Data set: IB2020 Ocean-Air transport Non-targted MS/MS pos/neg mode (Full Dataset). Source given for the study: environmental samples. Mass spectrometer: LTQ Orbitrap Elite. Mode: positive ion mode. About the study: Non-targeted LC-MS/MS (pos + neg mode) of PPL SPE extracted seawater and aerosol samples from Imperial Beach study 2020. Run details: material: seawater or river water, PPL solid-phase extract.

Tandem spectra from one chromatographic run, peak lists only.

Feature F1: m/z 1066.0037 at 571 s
above 60% of base peak at m/z 572.3542.
25-60% at m/z 570.3416, 574.3662.
5-25% at m/z 132.1005, 190.1059, 320.1664, 440.2580, 494.3021, 571.3420, 573.3552, 576.3710, 608.3142, 610.3305, 736.2438, 738.2359.
below 5% at m/z 400.2310, 425.4368, 518.3026.

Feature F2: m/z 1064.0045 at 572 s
above 60% of base peak at m/z 572.3544.
25-60% at m/z 570.3391, 574.3683.
5-25% at m/z 132.1010, 190.1063, 320.1679, 400.2318, 492.2938, 494.3071, 571.3467, 573.3634, 608.3306, 610.3336, 734.2292, 736.2407, 738.2427.
below 5% at m/z 464.2606, 506.3059.

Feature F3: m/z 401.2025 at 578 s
above 60% of base peak at m/z 312.2958.
5-25% at m/z 311.2924.
below 5% at m/z 112.0881, 277.2140.

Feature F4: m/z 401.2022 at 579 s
above 60% of base peak at m/z 312.2958.
5-25% at m/z 125.0951, 311.2927.
below 5% at m/z 97.1008, 109.1006, 129.0538, 187.1109, 203.1271, 289.0679.

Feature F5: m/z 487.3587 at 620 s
above 60% of base peak at m/z 487.3052.
5-25% at m/z 487.4110, 487.4451.
below 5% at m/z 487.4834.

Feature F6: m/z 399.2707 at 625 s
above 60% of base peak at m/z 399.2682.
5-25% at m/z 399.3057.

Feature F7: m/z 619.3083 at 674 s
above 60% of base peak at m/z 619.3062.
below 5% at m/z 363.1748, 377.1892, 461.3201, 489.3479, 499.3574.

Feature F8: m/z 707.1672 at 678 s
above 60% of base peak at m/z 707.1694.
5-25% at m/z 197.0771, 211.0934, 423.1971, 498.3744, 519.3610, 520.3608, 533.3804, 587.4058.
below 5% at m/z 133.9344, 155.8184, 163.0950, 266.8799, 307.9121, 432.0162, 561.3477, 572.1865, 592.4869.

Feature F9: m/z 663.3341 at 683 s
above 60% of base peak at m/z 663.3267.
25-60% at m/z 495.2621.
5-25% at m/z 439.1997, 551.3253.
below 5% at m/z 78.0364, 123.9352, 133.0855, 157.8929, 219.1734, 242.0031, 273.1531, 533.3789, 543.3800.

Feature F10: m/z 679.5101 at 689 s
above 60% of base peak at m/z 679.5096.
below 5% at m/z 62.9311, 80.9472, 86.9048, 114.0437, 141.9181, 159.0483, 159.9096, 162.1919, 332.8202, 491.3277, 514.0620, 561.4171, 654.7535.

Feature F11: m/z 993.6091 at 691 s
above 60% of base peak at m/z 993.6045.
5-25% at m/z 313.2345, 481.2766, 535.3199, 681.3811, 735.4108.
below 5% at m/z 171.0760, 188.1656, 201.1115, 291.8828, 369.1554, 401.2072, 582.4102, 586.6298, 632.6664, 727.8889, 881.4694, 882.4562.

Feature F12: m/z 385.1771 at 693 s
above 60% of base peak at m/z 385.1763.
5-25% at m/z 385.2902.

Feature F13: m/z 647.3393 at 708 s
above 60% of base peak at m/z 647.3366.
below 5% at m/z 527.3882, 528.3918.

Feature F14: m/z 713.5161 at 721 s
above 60% of base peak at m/z 713.5113.
25-60% at m/z 655.4747.
5-25% at m/z 51.0629, 67.0762, 102.0600, 117.0992, 125.8762, 154.8554, 157.8070, 168.9103, 256.8952, 283.1194, 363.8124, 385.1763, 448.1056, 478.3805, 562.9571, 646.3655.

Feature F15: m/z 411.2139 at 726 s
above 60% of base peak at m/z 411.2128.
5-25% at m/z 142.9375.
below 5% at m/z 106.8884, 160.1735, 177.9378, 216.9209, 264.0760, 275.0266, 302.2614, 310.3094, 393.2924.

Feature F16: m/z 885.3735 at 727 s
above 60% of base peak at m/z 469.2740, 721.4812.
25-60% at m/z 493.2742.
5-25% at m/z 285.2394, 495.2865, 723.4991.
below 5% at m/z 211.2046, 309.2392.

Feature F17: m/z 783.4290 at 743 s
above 60% of base peak at m/z 555.2178.
25-60% at m/z 783.4248.
5-25% at m/z 270.9844, 273.1786, 329.0257.
below 5% at m/z 556.2204.

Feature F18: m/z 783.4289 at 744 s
above 60% of base peak at m/z 555.2177.
25-60% at m/z 783.4251.
5-25% at m/z 270.9843, 273.1782, 329.0258, 556.2212.

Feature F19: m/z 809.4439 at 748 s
above 60% of base peak at m/z 555.2170, 809.4398.
25-60% at m/z 581.2324.
5-25% at m/z 270.9840, 299.1932, 329.0269.
below 5% at m/z 273.1806.

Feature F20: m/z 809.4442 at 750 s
above 60% of base peak at m/z 555.2176, 581.2326, 809.4399.
5-25% at m/z 270.9851, 273.1797, 299.1935, 329.0255.

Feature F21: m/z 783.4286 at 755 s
above 60% of base peak at m/z 555.2175.
25-60% at m/z 783.4247.
5-25% at m/z 270.9843, 273.1785, 329.0258, 556.2205.

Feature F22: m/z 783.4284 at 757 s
above 60% of base peak at m/z 555.2178.
25-60% at m/z 783.4250.
5-25% at m/z 270.9846, 273.1787, 556.2210.
below 5% at m/z 329.0259.

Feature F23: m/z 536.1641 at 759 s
above 60% of base peak at m/z 299.0601.
25-60% at m/z 167.0546.
5-25% at m/z 91.0567, 149.0440, 223.0625, 239.0938, 281.0491, 344.9745, 359.0266, 415.0345.

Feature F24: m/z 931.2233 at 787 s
above 60% of base peak at m/z 931.2182.
below 5% at m/z 59.0867, 81.8852, 85.1042, 104.0597, 130.1541, 137.9049, 172.0529, 180.9530, 224.8480, 230.0027, 356.0717, 488.8739, 553.0428, 626.1100, 649.5967, 691.4689, 805.9702.

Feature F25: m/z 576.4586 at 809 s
above 60% of base peak at m/z 576.4658.
25-60% at m/z 348.2488.
below 5% at m/z 85.9068, 280.9498, 326.9012, 401.3526, 488.7752.

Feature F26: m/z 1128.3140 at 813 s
above 60% of base peak at m/z 239.0939, 299.0602, 355.0681, 359.0262.
25-60% at m/z 167.0545, 225.0418.
5-25% at m/z 91.0567, 149.0439, 221.0834, 227.0224, 268.9784, 281.0510, 285.0076, 303.0199, 344.9752, 373.0787, 415.0349, 418.9937.

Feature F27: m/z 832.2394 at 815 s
above 60% of base peak at m/z 239.0938, 299.0602, 355.0681.
25-60% at m/z 167.0545, 285.0085, 359.0259.
5-25% at m/z 91.0568, 149.0445, 221.0826, 225.0426, 268.9769, 281.0497, 286.9883, 303.0203, 344.9746, 373.0787, 415.0345, 418.9946.

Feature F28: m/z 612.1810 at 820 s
above 60% of base peak at m/z 355.0679, 357.0657.
25-60% at m/z 91.0566, 167.0544, 239.0936, 299.0601, 301.0576, 356.0684.
5-25% at m/z 221.0831, 240.0945, 241.0906, 285.0079, 286.0081, 287.0073, 300.0606, 303.0186, 375.0761, 420.9906.

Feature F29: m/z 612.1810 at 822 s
above 60% of base peak at m/z 355.0676, 357.0655.
25-60% at m/z 91.0566, 239.0935, 299.0598, 301.0572, 356.0683.
5-25% at m/z 149.0441, 167.0544, 221.0828, 240.0941, 241.0906, 285.0078, 287.0064, 300.0598, 303.0182, 375.0763, 420.9901.

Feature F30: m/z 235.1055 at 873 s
above 60% of base peak at m/z 235.1043.
25-60% at m/z 151.0379.
5-25% at m/z 111.0528, 207.0528.
below 5% at m/z 161.0957, 175.0738, 175.1102, 179.1049, 189.0894, 189.1266, 193.1207, 217.0843, 217.1205, 217.1582.

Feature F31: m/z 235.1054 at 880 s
above 60% of base peak at m/z 235.1056.
25-60% at m/z 151.0381.
5-25% at m/z 111.0529.
below 5% at m/z 115.0359, 161.0957, 175.0738, 175.1120, 188.9601, 189.0908, 189.1272, 207.0523, 207.1015, 217.0855, 217.1222.

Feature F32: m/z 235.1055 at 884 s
above 60% of base peak at m/z 235.1056.
25-60% at m/z 151.0381.
5-25% at m/z 111.0528.
below 5% at m/z 73.0609, 115.0357, 151.0749, 161.0964, 175.0745, 175.1105, 179.1061, 188.9595, 189.0907, 193.1220, 207.0537, 207.1007, 211.9270, 217.0847, 217.1216.

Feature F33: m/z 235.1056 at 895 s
above 60% of base peak at m/z 235.1059.
25-60% at m/z 151.0381.
5-25% at m/z 111.0528.
below 5% at m/z 109.0922, 147.1160, 161.0953, 175.0748, 175.1117, 179.1062, 188.9597, 189.0902, 189.1270, 207.0522, 207.1013, 217.0469, 217.0855, 217.1230, 217.1569.

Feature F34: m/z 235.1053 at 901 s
above 60% of base peak at m/z 235.1046.
25-60% at m/z 151.0380.
5-25% at m/z 111.0527.
below 5% at m/z 119.0843, 147.0795, 161.0952, 175.0742, 175.1113, 179.1050, 189.0892, 189.1258, 207.1006, 217.0849, 217.1199.

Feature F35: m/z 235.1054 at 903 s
above 60% of base peak at m/z 235.1047.
25-60% at m/z 151.0380.
5-25% at m/z 111.0528.
below 5% at m/z 147.0803, 149.9933, 151.0742, 161.0950, 175.0743, 175.1107, 179.1052, 182.8418, 189.0905, 189.1268, 193.0849, 193.1212, 207.1009, 217.0842, 217.1212.

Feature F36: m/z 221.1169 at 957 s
above 60% of base peak at m/z 221.1139.
5-25% at m/z 121.0637, 137.0585, 161.0588, 161.0946, 165.0532, 165.0889, 175.0743, 175.1105, 175.1471, 179.1053, 193.0848, 193.1204, 203.0692, 203.1055.
below 5% at m/z 133.0997, 147.0793, 153.0890.
